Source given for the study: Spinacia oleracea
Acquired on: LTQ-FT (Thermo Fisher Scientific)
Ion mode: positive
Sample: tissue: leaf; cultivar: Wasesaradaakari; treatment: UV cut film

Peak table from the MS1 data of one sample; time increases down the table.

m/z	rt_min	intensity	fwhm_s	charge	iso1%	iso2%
350.117	9.16	1.4e4	28	-	-	-
552.856	9.16	9.1e3	16	-	-	-
614.273	9.22	1.0e4	12	-	-	-
552.847	9.22	8.9e3	16	-	-	-
691.058	9.26	1.2e4	18	-	-	-
614.255	9.29	1.1e4	6	-	-	-
785.314	9.32	1.5e4	38	1	33	-
552.815	9.36	8.0e3	8	-	-	-
552.833	9.49	1.2e4	12	-	-	-
921.366	9.49	1.1e4	24	-	-	-
249.206	9.49	8.6e3	37	-	-	-
251.070	9.52	2.1e4	8	-	-	-
691.032	9.52	2.0e4	20	-	-	-
614.252	9.52	1.8e4	8	-	-	-
789.747	9.52	1.5e4	20	-	-	-
552.827	9.52	1.5e4	18	-	-	-
460.692	9.52	1.1e4	12	-	-	-
394.881	9.52	1.1e4	6	-	-	-
1119.728	9.52	8.3e3	173	-	-	-
236.184	9.55	8.7e3	66	-	-	-
810.889	9.55	8.0e3	169	-	-	-
552.842	9.65	8.2e3	15	-	-	-
308.091	9.68	1.2e4	34	-	-	-
810.388	9.68	8.6e3	179	-	-	-
691.074	9.72	8.5e3	16	-	-	-
614.290	9.72	8.4e3	8	-	-	-
307.084	9.75	2.5e4	31	-	-	-
551.352	9.78	9.7e3	82	-	-	-
249.206	9.88	8.6e3	24	-	-	-
691.044	9.91	1.0e4	18	-	-	-
789.762	9.91	9.1e3	32	-	-	-
552.848	9.98	9.2e3	38	-	-	-
614.277	10.01	1.2e4	12	-	-	-
691.058	10.01	1.1e4	10	-	-	-
552.852	10.01	9.7e3	16	-	-	-
350.117	10.05	1.6e4	66	1	22	-
1118.725	10.05	1.4e4	83	-	-	-
307.084	10.11	1.7e4	16	-	-	-
691.030	10.21	9.4e3	18	-	-	-
210.060	10.32	9.7e3	10	-	-	-
249.206	10.38	7.9e3	34	-	-	-
614.284	10.41	1.2e4	7	-	-	-
552.855	10.41	9.7e3	7	-	-	-
502.592	10.41	8.1e3	13	-	-	-
230.990	10.47	2.9e4	18	1	8	-
437.973	10.47	1.2e4	35	-	-	-
193.034	10.47	9.5e3	13	-	-	-
402.088	10.53	2.9e4	29	1	13	-
801.309	10.53	1.4e4	31	1	34	-
789.766	10.53	1.1e4	18	-	-	-
789.752	10.56	1.1e4	15	-	-	-
631.009	10.56	8.0e3	34	1	27	-
542.145	10.59	1.9e4	74	1	25	-
193.035	10.59	1.8e4	36	-	-	-
234.061	10.59	1.4e4	24	-	-	-
394.872	10.59	9.7e3	15	-	-	-
193.034	10.65	1.6e4	40	-	-	-
789.729	10.68	1.2e4	15	-	-	-
210.060	10.71	2.2e4	22	-	-	-
350.117	10.74	1.0e4	23	-	-	-
691.014	10.77	1.4e4	25	-	-	-
614.237	10.77	1.2e4	11	-	-	-
552.816	10.77	1.2e4	27	-	-	-
425.245	10.77	8.1e3	29	-	-	-
906.431	10.80	1.7e4	80	-	-	-
394.868	10.80	8.1e3	13	-	-	-
540.098	10.86	2.7e4	7	-	-	-
614.253	10.86	2.6e4	9	-	-	-
235.180	10.86	2.6e4	11	-	-	-
789.746	10.86	2.2e4	39	-	-	-
552.828	10.86	2.2e4	9	-	-	-
1382.026	10.86	1.9e4	39	-	-	-
921.370	10.86	1.6e4	13	-	-	-
502.572	10.86	1.5e4	9	-	-	-
460.692	10.86	1.5e4	9	-	-	-
1105.637	10.86	1.5e4	9	-	-	-
425.259	10.86	1.3e4	14	-	-	-
368.558	10.86	1.2e4	9	-	-	-
502.559	10.86	7.9e3	31	-	-	-
691.051	10.89	1.7e4	9	-	-	-
614.262	10.89	1.7e4	11	-	-	-
552.836	10.89	1.5e4	14	-	-	-
789.764	10.89	1.4e4	7	-	-	-
502.581	10.89	1.3e4	12	-	-	-
425.265	10.89	1.2e4	7	-	-	-
394.887	10.89	1.2e4	12	-	-	-
614.279	10.89	1.1e4	13	-	-	-
552.854	10.89	1.0e4	14	-	-	-
691.066	10.89	9.9e3	7	-	-	-
789.782	10.89	9.1e3	7	-	-	-
385.062	10.92	2.6e4	38	-	-	-
234.061	10.92	1.6e4	12	-	-	-
769.116	10.92	1.5e4	11	1	29	-
460.698	10.92	1.0e4	27	-	-	-
332.562	10.95	2.4e4	9	-	-	-
428.576	10.95	2.1e4	7	-	-	-
524.590	10.95	1.5e4	9	-	-	-
614.239	10.95	1.4e4	14	-	-	-
409.020	10.98	1.0e4	37	-	-	-
906.932	11.01	1.8e4	80	1	25	-
517.071	11.01	8.0e3	23	-	-	-
394.879	11.07	9.0e3	9	-	-	-
425.255	11.07	8.8e3	25	-	-	-
907.433	11.10	9.5e3	80	-	-	-
325.043	11.10	9.1e3	16	-	-	-
249.206	11.10	8.2e3	27	-	-	-
1105.621	11.10	8.0e3	18	-	-	-
613.160	11.13	1.5e4	18	-	-	-
307.585	11.13	1.2e4	16	-	-	-
350.117	11.13	1.1e4	23	1	23	-
403.097	11.16	2.7e4	40	-	-	-
595.627	11.22	8.4e3	32	2	36	-
499.111	11.25	2.4e4	37	-	-	-
438.981	11.25	1.1e4	37	-	-	-
193.034	11.27	1.3e4	20	-	-	-
691.639	11.27	1.0e4	20	2	47	-
769.116	11.30	2.4e4	12	1	29	-
210.061	11.30	2.3e4	9	1	7	-
234.061	11.30	1.6e4	18	-	-	-
691.021	11.30	1.1e4	19	-	-	-
921.355	11.30	8.4e3	19	-	-	-
595.125	11.33	2.0e4	36	1	13	-
577.089	11.33	1.2e4	14	-	-	-
210.061	11.36	2.9e4	16	-	-	-
691.138	11.36	1.8e4	34	-	-	-
786.143	11.36	1.1e4	16	1	77	-
499.613	11.36	9.4e3	32	-	-	-
1105.652	11.36	8.6e3	22	-	-	-
691.039	11.39	1.3e4	35	-	-	-
614.262	11.39	1.2e4	18	-	-	-
789.756	11.45	1.0e4	15	-	-	-
540.947	11.55	1.3e4	24	3	55	-
552.847	11.55	1.1e4	15	-	-	-
614.277	11.55	1.1e4	12	-	-	-
236.184	11.58	9.1e3	21	-	-	-
307.585	11.65	1.4e4	24	-	-	-
309.998	11.68	8.6e3	7	-	-	-
236.184	11.71	8.0e3	13	-	-	-
551.353	11.77	1.0e4	49	-	-	-
350.117	11.83	1.7e4	28	-	-	-
1118.725	11.86	1.4e4	47	-	-	-
691.014	11.86	1.2e4	9	-	-	-
614.237	11.86	1.2e4	9	-	-	-
789.724	11.86	1.0e4	12	-	-	-
552.816	11.86	9.1e3	16	-	-	-
534.146	11.90	1.2e4	9	-	-	-
308.091	11.93	1.1e4	7	-	-	-
551.854	11.93	9.8e3	9	-	-	-
556.139	11.95	2.8e4	5	-	-	-
552.830	11.95	1.3e4	10	-	-	-
789.749	11.95	1.2e4	26	-	-	-
425.256	11.95	9.6e3	14	-	-	-
308.081	11.98	2.5e4	10	-	-	-
350.117	11.98	1.8e4	10	1	21	-
325.043	11.98	1.7e4	6	-	-	-
403.097	11.98	1.7e4	10	-	-	-
153.542	11.98	1.1e4	10	-	-	-
552.847	11.98	1.0e4	23	-	-	-
394.895	11.98	8.7e3	8	-	-	-
921.386	11.98	8.5e3	24	-	-	-
425.270	11.98	8.3e3	10	-	-	-
789.764	12.01	1.1e4	30	-	-	-
502.574	12.01	9.0e3	12	-	-	-
614.263	12.03	1.5e4	25	-	-	-
552.840	12.03	1.2e4	38	-	-	-
426.136	12.03	8.6e3	8	-	-	-
394.889	12.06	8.4e3	8	-	-	-
540.613	12.09	2.1e4	79	-	-	-
394.899	12.12	9.1e3	9	-	-	-
502.579	12.21	8.4e3	24	-	-	-
921.361	12.24	2.2e4	11	-	-	-
403.097	12.24	2.1e4	8	-	-	-
425.253	12.24	1.9e4	6	-	-	-
691.010	12.24	1.8e4	4	-	-	-
552.817	12.24	1.6e4	11	-	-	-
460.690	12.24	1.6e4	13	-	-	-
394.872	12.24	1.6e4	4	-	-	-
460.683	12.24	1.5e4	11	-	-	-
502.564	12.24	1.3e4	13	-	-	-
153.542	12.24	1.1e4	6	-	-	-
368.551	12.24	1.1e4	10	-	-	-
359.753	12.24	1.0e4	9	-	-	-
539.618	12.24	1.0e4	9	-	-	-
327.692	12.24	9.0e3	8	-	-	-
394.868	12.24	9.0e3	6	-	-	-
215.840	12.24	8.4e3	15	-	-	-
345.522	12.24	8.4e3	11	-	-	-
614.242	12.26	2.5e4	8	-	-	-
502.571	12.26	2.2e4	9	-	-	-
394.878	12.26	1.9e4	4	-	-	-
612.075	12.26	1.9e4	8	-	-	-
306.580	12.26	1.7e4	6	-	-	-
502.556	12.26	1.3e4	6	-	-	-
394.883	12.26	1.2e4	9	-	-	-
425.258	12.26	1.1e4	9	-	-	-
460.678	12.26	9.9e3	4	-	-	-
359.741	12.26	9.3e3	13	-	-	-
539.599	12.26	8.9e3	11	-	-	-
269.801	12.26	8.3e3	13	-	-	-
691.034	12.29	2.4e4	17	-	-	-
